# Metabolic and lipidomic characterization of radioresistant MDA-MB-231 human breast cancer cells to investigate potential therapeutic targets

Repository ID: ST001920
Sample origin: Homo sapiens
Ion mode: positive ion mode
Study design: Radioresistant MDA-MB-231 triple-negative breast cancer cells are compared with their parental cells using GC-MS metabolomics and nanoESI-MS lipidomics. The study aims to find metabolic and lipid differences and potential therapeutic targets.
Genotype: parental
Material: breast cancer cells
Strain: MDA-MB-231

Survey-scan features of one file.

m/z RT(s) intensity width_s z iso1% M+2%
841.1 85 1.8e4 4 - - -
1037.1 85 1.8e4 3 - - -
838.9 85 1.5e4 4 - - -
1026.6 85 1.5e4 2 1 75 -
1070.8 85 1.5e4 1 - - -
680.0 85 1.5e4 8 - - -
817.0 86 2.8e4 3 - - -
532.3 86 2.8e4 4 1 50 -
789.5 86 2.4e4 2 - - -
833.8 86 2.2e4 4 - - -
622.7 86 1.9e4 2 - - -
774.5 86 1.7e4 2 - - -
810.8 86 1.6e4 4 1 76 -
811.1 86 1.6e4 2 1 81 -
676.8 86 1.5e4 3 - - -
806.2 86 3.1e4 1 1 81 -
805.2 86 2.9e4 10 - - -
1015.1 86 2.4e4 2 - - -
790.4 86 2.2e4 2 - - -
822.0 86 2.1e4 1 - - -
762.8 86 2.0e4 1 - - -
763.4 86 2.0e4 2 - - -
791.1 86 1.9e4 3 - - -
791.3 86 1.9e4 1 - - -
814.6 86 1.7e4 1 - - -
837.3 86 1.7e4 3 - - -
792.1 86 1.6e4 3 - - -
835.8 86 1.5e4 4 - - -
836.7 86 1.5e4 3 1 85 -
827.1 86 1.5e4 6 - - -
1058.8 86 1.5e4 7 - - -
594.6 87 3.0e4 1 - - -
593.2 87 2.9e4 4 - - -
784.4 87 2.8e4 3 - - -
607.9 87 2.3e4 2 - - -
593.5 87 2.3e4 1 - - -
585.3 87 2.3e4 7 - - -
1041.7 87 2.2e4 3 - - -
632.6 87 2.1e4 2 - - -
645.0 87 2.1e4 8 - - -
